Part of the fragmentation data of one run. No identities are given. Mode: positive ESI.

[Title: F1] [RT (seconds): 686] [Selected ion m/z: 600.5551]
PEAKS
252.2656 60
264.2667 173
282.2768 305
300.2873 152
411.3442 44
439.3729 53
546.5309 46
564.5298 237
582.5432 1000
600.5529 805

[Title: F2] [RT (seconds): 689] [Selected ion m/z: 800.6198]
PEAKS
184.0751 149
339.2882 692
401.3540 321
603.5220 206
603.5471 290
665.6000 1000
701.6207 493
701.6553 161
792.5689 289
792.5988 364

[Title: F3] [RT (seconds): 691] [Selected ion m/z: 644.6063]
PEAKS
344.2923 291
358.3131 513
361.3210 298
372.3182 399
386.3318 266
386.3477 252
537.4567 297
537.4882 198
626.5529 214
627.5790 1000

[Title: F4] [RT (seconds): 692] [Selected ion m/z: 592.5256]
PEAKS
111.0402 10
129.0514 14
305.2737 16
355.0714 23
389.3657 57
533.2958 21
574.5508 70
574.5917 15
575.2971 29
592.5228 1000

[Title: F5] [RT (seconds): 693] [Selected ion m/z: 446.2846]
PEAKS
46.0737 99
74.0619 21
74.0953 42
446.2792 1000

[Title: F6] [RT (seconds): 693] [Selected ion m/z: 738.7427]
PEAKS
151.0627 321
381.3870 133
395.1768 290
549.4861 1000
643.6124 123
647.6310 739
647.6581 235
665.6479 727
675.6628 290
693.6636 269

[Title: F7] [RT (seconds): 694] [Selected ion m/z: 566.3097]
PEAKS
107.0504 186
163.0768 231
278.2836 100
324.2941 81
342.3297 195
498.2004 134
530.5345 173
548.5361 1000
548.5812 106
549.3033 141

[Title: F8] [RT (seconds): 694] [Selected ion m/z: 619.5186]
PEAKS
297.1944 62
332.2927 586
334.2350 82
352.2493 74
374.3394 488
416.3864 913
522.5244 66
583.4550 65
601.4763 110
619.5244 1000

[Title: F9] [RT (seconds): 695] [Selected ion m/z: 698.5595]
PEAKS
332.2949 142
374.3421 218
416.3878 533
509.5010 98
619.5188 1000
662.5927 94
662.6330 106
680.6089 143
680.6405 83
698.5619 69

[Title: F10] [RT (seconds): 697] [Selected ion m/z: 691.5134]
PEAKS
110.0339 22
151.0614 1000
578.5426 26
673.6603 22
691.5130 826

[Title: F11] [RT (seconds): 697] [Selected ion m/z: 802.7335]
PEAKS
102.1276 1000
384.3177 270
386.3378 257
640.5896 265
665.5938 405
666.6019 456
667.6036 643
701.6134 520
703.6268 660
802.7383 556

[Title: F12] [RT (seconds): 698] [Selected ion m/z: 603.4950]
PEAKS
85.1049 40
89.0612 61
163.0745 41
177.1294 172
207.0928 186
263.1663 489
543.2316 50
586.3936 104
603.5035 1000

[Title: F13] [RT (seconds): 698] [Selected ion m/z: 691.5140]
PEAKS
151.0609 1000
691.5118 645

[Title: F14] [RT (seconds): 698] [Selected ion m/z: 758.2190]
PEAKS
147.0651 82
221.0849 99
281.0505 560
326.9678 64
341.0166 248
355.0696 168
415.0394 114
429.0859 264
503.1017 291
758.2217 1000

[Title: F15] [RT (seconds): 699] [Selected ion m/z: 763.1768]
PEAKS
281.0521 671
282.0525 626
283.0481 604
284.0494 908
341.0220 612
343.0123 563
667.5908 642
668.6182 1000
703.6221 623
704.6484 953

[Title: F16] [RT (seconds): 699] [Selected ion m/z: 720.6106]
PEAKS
384.3217 106
385.3256 164
386.3318 203
401.3474 69
402.3531 185
403.3547 116
667.6024 1000
685.6076 225
703.6202 569
720.6068 967

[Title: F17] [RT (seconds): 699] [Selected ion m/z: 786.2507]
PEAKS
102.1262 237
329.2700 81
384.3266 131
385.3327 350
386.3437 307
402.3488 134
667.6024 633
720.6116 658
720.6421 180
786.2488 1000

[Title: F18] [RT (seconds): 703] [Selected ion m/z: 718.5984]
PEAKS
355.2995 38
384.3243 367
401.3504 357
665.5911 1000
683.6049 163
701.6141 447
718.5925 83

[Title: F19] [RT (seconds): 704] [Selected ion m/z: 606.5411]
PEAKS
178.1330 76
209.1070 72
264.1674 49
265.1708 57
352.2524 37
477.2322 43
588.4594 36
588.5278 36
589.5648 60
606.5384 1000

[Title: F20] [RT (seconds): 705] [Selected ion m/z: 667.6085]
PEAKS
382.3789 142
383.3772 81
384.3314 405
385.3349 81
386.3351 385
401.3403 177
401.3661 93
403.3644 312
649.6506 1000
667.6062 508

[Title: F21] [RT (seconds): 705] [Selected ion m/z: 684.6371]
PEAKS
341.0181 80
384.3220 309
385.3286 115
386.3406 406
401.3530 175
403.3695 185
648.6305 114
666.5981 263
667.6072 1000
684.6357 133

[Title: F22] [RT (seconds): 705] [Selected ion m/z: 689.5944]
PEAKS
164.0923 111
386.3257 11
386.3422 66
387.3302 11
402.3618 11
425.3438 23
604.5234 27
671.6392 7
671.6594 22
689.5928 1000

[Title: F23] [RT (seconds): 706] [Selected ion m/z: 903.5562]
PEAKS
503.2560 28
537.2327 38
538.2593 83
565.2397 51
581.2747 38
607.2438 40
625.2636 163
690.5530 45
885.5479 139
903.5523 1000

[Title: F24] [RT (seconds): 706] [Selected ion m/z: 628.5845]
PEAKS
268.2988 64
298.3092 201
330.2968 71
338.2914 36
574.5579 47
592.5735 165
602.5499 155
610.4508 48
610.5732 438
628.5819 1000

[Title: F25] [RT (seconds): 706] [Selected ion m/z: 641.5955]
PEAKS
105.0704 232
122.0955 39
357.1839 21
358.3088 902
375.3369 250
386.3406 976
403.3658 296
557.2527 22
623.4388 38
641.5916 1000

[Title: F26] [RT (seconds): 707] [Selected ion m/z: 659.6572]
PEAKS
105.0703 88
358.3101 159
359.3135 343
375.3384 87
376.3401 117
386.3427 205
387.3426 412
403.3656 60
404.3713 110
642.5999 1000

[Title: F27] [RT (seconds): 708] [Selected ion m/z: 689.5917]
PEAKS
107.9640 7
164.0901 32
388.3493 42
389.3297 21
604.5236 9
672.6182 9
679.5712 119
689.5868 1000

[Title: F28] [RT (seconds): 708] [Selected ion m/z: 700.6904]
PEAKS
358.3104 309
375.3351 205
384.3276 411
386.3399 350
401.3510 397
403.3609 196
641.5946 715
665.5946 1000
683.5904 151
683.6343 93

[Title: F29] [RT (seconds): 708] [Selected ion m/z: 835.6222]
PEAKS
105.0728 198
134.9849 141
195.0356 1000
283.0148 137
386.3425 555
575.5025 243
641.5895 206
665.6124 262
700.6472 215
835.6235 910

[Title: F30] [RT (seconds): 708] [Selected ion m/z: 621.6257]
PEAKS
100.1114 94
117.1350 25
334.2363 18
338.3380 120
352.2510 29
355.3666 326
366.3667 90
383.3981 320
604.4644 66
621.6202 1000

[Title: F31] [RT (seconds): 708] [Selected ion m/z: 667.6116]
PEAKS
105.0698 153
383.3945 170
384.3256 347
386.3420 664
386.3633 117
401.3555 465
403.3791 111
622.6296 531
649.6459 923
667.6078 1000

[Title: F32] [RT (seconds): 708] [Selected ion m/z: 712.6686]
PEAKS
384.3306 124
386.3427 621
401.3378 202
403.3683 509
649.6358 268
667.5944 521
667.6198 1000
694.5931 279
694.6455 126
712.6778 564

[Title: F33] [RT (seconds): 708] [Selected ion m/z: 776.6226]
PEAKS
184.0791 82
271.2622 75
327.2939 461
355.3332 85
384.3140 59
386.3491 178
401.3519 197
579.5428 1000
665.5931 117
702.6392 120

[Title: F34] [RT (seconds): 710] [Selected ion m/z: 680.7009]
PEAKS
355.3666 110
364.3567 134
381.3825 336
383.3984 96
495.2659 87
621.6247 1000
645.6259 873
662.5930 92
663.4539 185
663.6315 210

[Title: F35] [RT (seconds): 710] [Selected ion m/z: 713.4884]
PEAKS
384.3206 358
386.3423 404
387.3395 257
414.3731 645
466.4584 600
484.4749 330
668.6004 330
668.6263 543
695.6339 1000
695.6705 264

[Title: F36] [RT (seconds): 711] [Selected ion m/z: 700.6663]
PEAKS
358.3097 138
375.3375 63
384.3258 399
386.3402 139
401.3502 384
403.3643 69
641.5872 389
665.5968 1000
683.6007 245
700.6605 235

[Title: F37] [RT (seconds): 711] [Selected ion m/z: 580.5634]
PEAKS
256.2635 65
266.2820 69
284.2921 137
306.3145 48
324.3230 109
544.5516 60
560.7637 22
562.5517 1000
580.5610 428

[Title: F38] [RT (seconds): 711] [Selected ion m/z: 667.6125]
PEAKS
105.0714 102
382.3875 98
384.3297 366
384.4028 165
386.3411 783
401.3505 312
403.3698 127
622.6370 288
649.6537 774
667.6171 1000

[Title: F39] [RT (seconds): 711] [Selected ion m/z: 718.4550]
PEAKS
355.2990 50
384.3263 422
401.3536 328
506.4527 34
638.4919 24
665.5954 1000
683.6049 257
701.6163 555

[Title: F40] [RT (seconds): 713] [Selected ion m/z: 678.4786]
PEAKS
133.0840 139
165.0949 75
291.2379 198
549.4868 466
602.5383 61
660.4896 85
660.5200 107
661.4264 149
661.4587 213
678.4863 1000

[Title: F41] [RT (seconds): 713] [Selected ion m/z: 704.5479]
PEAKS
164.0931 154
385.3282 29
386.3360 38
387.3417 34
403.3587 21
668.6063 98
669.6146 154
686.6141 27
687.6307 43
704.5440 1000

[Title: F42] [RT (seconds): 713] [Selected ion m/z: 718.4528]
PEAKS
355.2990 56
384.3258 435
401.3521 363
506.4490 35
638.4945 26
665.5941 1000
683.6069 213
701.6182 423
704.6123 21

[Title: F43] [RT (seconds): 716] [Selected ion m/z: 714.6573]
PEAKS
145.0643 266
387.3406 434
414.3676 936
415.3779 525
467.4597 398
632.5389 278
669.5847 429
669.6191 1000
696.6443 777
696.6767 291

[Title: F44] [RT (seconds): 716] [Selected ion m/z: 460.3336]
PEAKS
60.0823 105
119.0836 191
178.1570 78
213.0979 142
213.1123 85
255.1497 419
297.1884 285
297.2124 101
339.2379 412
381.2896 1000

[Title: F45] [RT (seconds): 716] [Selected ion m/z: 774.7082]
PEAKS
74.0965 418
384.3220 432
594.5781 170
665.5836 464
683.6132 289
685.6263 228
701.5945 337
701.6257 292
701.6460 231
774.6976 1000

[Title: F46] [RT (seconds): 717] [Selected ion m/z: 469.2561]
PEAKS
115.0695 24
469.2597 1000

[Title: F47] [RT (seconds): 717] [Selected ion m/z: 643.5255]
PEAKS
331.1789 240
564.4628 78
643.5198 1000

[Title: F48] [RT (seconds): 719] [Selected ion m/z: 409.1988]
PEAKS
107.0491 94
108.0453 15
108.0541 15
133.0665 145
134.0699 130
149.0215 77
181.0865 38
182.0852 142
409.1973 1000

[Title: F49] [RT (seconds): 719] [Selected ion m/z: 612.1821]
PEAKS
281.0546 413
355.0693 545
356.0625 316
356.0810 414
357.0680 993
577.5125 360
577.5393 360
594.5846 322
609.3231 346
612.1840 1000

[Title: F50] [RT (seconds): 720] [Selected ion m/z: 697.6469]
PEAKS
381.3841 273
397.3796 367
509.4929 191
618.5345 211
620.6058 1000
638.6042 251
643.6061 576
661.6187 749
679.6214 605
697.6430 714

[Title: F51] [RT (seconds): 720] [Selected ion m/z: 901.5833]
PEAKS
531.2239 31
563.2543 25
591.2604 376
591.2950 43
622.2714 44
623.2805 196
869.5153 43
869.5436 85
869.5891 35
901.5744 1000

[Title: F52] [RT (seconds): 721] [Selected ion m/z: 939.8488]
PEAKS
358.3057 198
375.3413 139
384.3286 144
401.3563 121
639.5847 1000
640.5945 41
665.5999 101
921.8094 40
921.8650 134
939.8513 777

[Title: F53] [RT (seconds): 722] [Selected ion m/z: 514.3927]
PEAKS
45.0356 158
85.1031 118
89.0618 464
133.0858 739
215.2046 564
236.1707 197
497.3755 1000

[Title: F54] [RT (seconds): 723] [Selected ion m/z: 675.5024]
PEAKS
358.3070 175
359.2998 131
359.3115 154
384.3245 151
385.3331 167
616.5545 230
640.5821 1000
658.5779 119
658.6204 228
675.5101 241

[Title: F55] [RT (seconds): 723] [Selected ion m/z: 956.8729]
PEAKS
358.3085 233
375.3300 256
384.3217 136
401.3498 277
639.5554 333
639.5850 1000
921.8286 307
939.8057 390
939.8262 137
939.8499 963

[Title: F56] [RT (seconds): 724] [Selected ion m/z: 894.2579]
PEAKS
80.0503 1000
116.9730 44
724.6027 550
809.6111 155

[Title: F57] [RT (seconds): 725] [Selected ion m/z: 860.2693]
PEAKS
46.0701 25
666.6585 126
860.2767 1000

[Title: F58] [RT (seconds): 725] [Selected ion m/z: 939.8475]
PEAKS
358.3131 134
367.3074 23
375.3339 110
384.3261 158
401.3488 173
639.5812 1000
921.8132 36
921.8391 114
939.8484 762

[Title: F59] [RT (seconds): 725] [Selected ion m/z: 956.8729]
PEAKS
358.3109 233
375.3237 65
375.3456 85
384.3307 231
401.3469 57
639.5703 1000
921.8195 70
921.8466 62
921.8788 47
939.8514 817

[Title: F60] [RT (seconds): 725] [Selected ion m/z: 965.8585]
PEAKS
384.3183 156
401.3441 238
646.6249 167
647.6484 136
665.5949 1000
920.8734 106
947.8431 88
947.8741 126
947.9381 114
965.8705 501

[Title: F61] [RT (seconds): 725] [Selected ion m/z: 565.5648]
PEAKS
281.2896 189
281.2986 79
281.3156 40
282.2776 866
299.3038 154
309.3276 283
310.3069 1000
319.2922 75
327.3382 248
565.5590 882

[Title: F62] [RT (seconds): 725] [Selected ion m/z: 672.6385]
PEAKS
105.0699 106
282.2718 92
372.3242 634
386.3433 404
389.3518 179
403.3687 250
576.5669 73
654.6182 132
655.6068 1000
672.6435 220

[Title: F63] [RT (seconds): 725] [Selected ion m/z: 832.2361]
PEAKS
147.0654 43
221.0842 150
266.9997 53
281.0515 253
341.0192 105
355.0698 661
415.0376 83
429.0852 105
503.1074 89
832.2376 1000

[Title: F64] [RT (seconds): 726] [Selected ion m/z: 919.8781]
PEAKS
338.3419 27
355.3660 42
364.3584 23
381.3793 65
619.6100 994
901.8431 83
901.8799 44
901.9136 22
919.8748 1000

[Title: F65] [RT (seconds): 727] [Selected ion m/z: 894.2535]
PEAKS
80.0507 1000
723.5988 95
724.5933 253
724.6227 222
894.2567 211

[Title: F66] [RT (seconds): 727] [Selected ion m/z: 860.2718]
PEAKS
46.0683 53
195.0326 141
369.1406 43
647.6497 57
647.6659 85
648.6134 171
648.6463 128
665.6104 87
666.6517 289
860.2771 1000

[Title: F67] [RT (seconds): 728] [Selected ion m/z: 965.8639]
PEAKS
384.3195 237
401.3465 229
620.6042 101
646.6252 248
647.6382 231
664.6422 130
665.5912 1000
902.8583 111
920.8882 437
947.8542 234

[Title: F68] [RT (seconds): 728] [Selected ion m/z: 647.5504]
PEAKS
178.1636 66
360.3263 439
360.3459 98
364.3561 57
381.2889 76
381.3769 84
383.3986 105
402.3675 496
444.4166 908
647.5555 1000

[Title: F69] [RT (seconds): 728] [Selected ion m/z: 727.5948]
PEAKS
381.3821 158
382.3871 163
444.4109 86
445.4199 94
645.6362 67
646.6270 1000
648.5542 120
664.6418 246
682.6504 746
727.6054 223

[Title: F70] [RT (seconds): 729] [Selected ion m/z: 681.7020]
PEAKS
100.1125 53
364.3564 121
381.3829 409
645.6260 1000
646.6292 38
663.6353 262

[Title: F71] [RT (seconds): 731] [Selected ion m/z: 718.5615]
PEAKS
355.2983 47
384.3256 420
401.3521 327
665.5952 1000
683.6051 220
701.6165 506
718.5563 45

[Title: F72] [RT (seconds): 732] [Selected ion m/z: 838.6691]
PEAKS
276.2736 501
478.4148 165
551.4939 236
578.5509 212
640.6004 615
646.5785 192
658.6173 1000
820.6390 648
820.6638 790
820.6907 288

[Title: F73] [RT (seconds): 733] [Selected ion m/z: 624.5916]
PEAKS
272.2549 43
334.3463 113
352.3559 133
588.5724 76
606.5767 1000
624.5847 387

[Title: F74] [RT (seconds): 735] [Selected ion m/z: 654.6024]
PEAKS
163.0734 32
262.2526 139
263.2346 34
280.2653 132
298.2769 81
356.3516 36
600.5662 36
618.5825 176
636.5882 1000
654.5979 801

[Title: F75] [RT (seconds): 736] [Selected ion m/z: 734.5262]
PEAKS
345.1576 391
384.3268 360
417.3503 397
663.5770 653
667.6005 432
676.5826 715
681.5861 1000
717.3397 809
717.5997 563
717.6308 347

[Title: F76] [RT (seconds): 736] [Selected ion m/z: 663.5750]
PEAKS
100.1104 78
364.3527 98
381.3822 343
383.1400 36
439.1994 49
495.2676 193
551.3156 133
607.3995 78
645.6230 822
663.5775 1000

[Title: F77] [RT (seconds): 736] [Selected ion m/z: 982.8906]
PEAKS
384.3232 210
401.3542 339
639.5743 207
665.5934 1000
667.5959 255
683.5817 177
923.8695 240
947.8610 113
965.8665 543
965.9000 271

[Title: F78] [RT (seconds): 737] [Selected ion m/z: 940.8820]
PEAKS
358.3138 145
384.3240 263
386.3440 113
401.3504 300
639.5775 1000
667.6094 853
676.5591 80
923.8456 898
923.9127 93
940.8853 188

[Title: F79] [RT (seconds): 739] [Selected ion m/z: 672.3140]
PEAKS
107.0476 147
133.0663 219
163.0739 294
189.0876 130
372.3339 365
389.3532 107
487.2049 179
619.2372 135
655.6167 312
672.3133 1000

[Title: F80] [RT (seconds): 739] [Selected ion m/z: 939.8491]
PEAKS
358.3048 78
384.3222 271
401.3511 245
639.5767 302
639.6099 60
665.5922 808
683.6075 139
921.8143 67
921.8477 80
939.8420 1000

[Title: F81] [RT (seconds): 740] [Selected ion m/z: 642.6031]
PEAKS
105.0736 89
268.2599 104
282.2814 124
286.2711 96
318.2772 132
342.3165 87
563.4429 310
606.5737 107
624.5900 812
642.5986 1000

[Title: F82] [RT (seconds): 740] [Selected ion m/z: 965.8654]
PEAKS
384.3259 220
401.3520 219
646.6403 125
647.6280 137
665.5960 1000
667.6093 48
683.5997 61
947.8610 108
947.9197 86
965.8612 922

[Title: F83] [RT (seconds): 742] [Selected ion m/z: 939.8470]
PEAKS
384.3288 195
401.3523 269
639.5743 28
665.5965 1000
666.5826 20
683.6039 136
921.8411 154
939.8370 909

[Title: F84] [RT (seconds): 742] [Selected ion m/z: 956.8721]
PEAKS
355.2948 34
384.3248 200
401.3548 294
639.5882 69
665.5910 1000
683.6047 60
683.6238 36
921.8260 177
939.8409 802
956.8849 71

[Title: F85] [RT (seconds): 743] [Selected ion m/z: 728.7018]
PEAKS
105.0709 41
386.3410 776
403.3687 309
665.5939 59
665.6559 52
669.6247 1000
683.6508 31
691.5687 27
691.6111 344
728.6975 631

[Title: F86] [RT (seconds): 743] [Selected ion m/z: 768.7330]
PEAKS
100.1123 130
105.0708 36
123.1171 22
383.4156 44
386.3394 1000
386.3693 30
403.3735 318
669.6258 679
669.6832 39
768.7339 757

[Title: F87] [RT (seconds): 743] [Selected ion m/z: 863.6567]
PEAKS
116.9706 74
134.9773 30
195.0362 1000
386.3561 102
723.5795 52
863.6686 842

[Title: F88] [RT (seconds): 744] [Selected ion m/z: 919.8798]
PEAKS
364.3586 49
381.3781 124
619.6166 73
645.6322 836
645.6937 37
663.6352 82
663.6601 40
691.6113 621
901.8650 101
919.8761 1000

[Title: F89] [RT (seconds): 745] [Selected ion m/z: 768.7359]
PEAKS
100.1110 229
105.0712 79
122.0903 32
369.3199 74
386.3409 994
403.3685 528
669.6274 1000
669.6783 149
768.7256 542

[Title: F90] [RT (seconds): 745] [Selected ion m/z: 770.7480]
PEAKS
102.1283 1000
122.0950 303
353.1375 97
386.3297 68
403.3792 173
404.3755 173
510.4609 349
669.6204 67
671.6053 223
671.6306 134

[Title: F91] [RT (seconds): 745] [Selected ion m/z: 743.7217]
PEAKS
74.0985 361
386.3389 154
666.6105 133
667.6041 245
667.6419 168
670.6406 175
684.6178 142
685.5993 156
698.6475 107
743.7141 1000

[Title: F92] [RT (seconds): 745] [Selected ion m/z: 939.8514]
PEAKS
384.3346 311
401.3552 307
639.5732 171
665.5972 1000
666.6117 39
683.5931 106
683.6331 27
921.8318 169
921.8743 41
939.8456 919

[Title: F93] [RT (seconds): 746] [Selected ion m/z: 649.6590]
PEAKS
100.1118 76
117.1380 12
355.3706 11
366.3697 148
383.3982 449
649.6544 1000

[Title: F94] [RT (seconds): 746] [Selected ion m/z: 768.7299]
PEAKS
100.1119 271
366.3616 156
383.3972 373
386.3434 693
403.3644 314
403.3952 55
509.4594 92
669.5713 70
669.6243 1000
768.7407 938

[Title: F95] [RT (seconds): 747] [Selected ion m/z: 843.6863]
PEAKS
195.0370 330
353.3082 21
366.3763 41
383.3972 103
383.4212 24
649.6544 1000
707.5847 20
723.5989 206
724.6100 29
843.6866 301

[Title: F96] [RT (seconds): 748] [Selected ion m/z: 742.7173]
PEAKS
74.0988 426
383.3993 221
384.3265 266
386.3447 200
401.3440 227
647.6409 475
665.6019 496
708.5683 151
708.6052 989
742.7141 1000

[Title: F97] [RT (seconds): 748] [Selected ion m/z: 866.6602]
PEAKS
702.6257 41
723.5963 156
866.6647 1000

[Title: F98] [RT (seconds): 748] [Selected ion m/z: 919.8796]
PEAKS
364.3600 159
381.3814 406
645.6159 713
645.6432 1000
866.6420 61
866.6805 183
919.8763 814

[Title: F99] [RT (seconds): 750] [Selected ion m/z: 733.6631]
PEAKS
384.3288 305
401.3573 194
402.3631 169
648.5972 214
666.5995 1000
670.6360 371
684.6083 407
688.6130 210
702.6348 335
716.6407 158

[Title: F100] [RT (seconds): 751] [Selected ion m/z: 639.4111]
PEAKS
105.0692 46
283.2632 36
358.3081 49
383.4049 50
401.3589 43
510.4949 48
621.5828 85
621.6119 352
621.6512 64
639.4040 1000

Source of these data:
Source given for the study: unidentified soil organisms
MS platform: TripleTOF 5600
Method: positive mode, TripleTOF 5600
Material: soil
Dataset: Nitrogen deposition soil samples
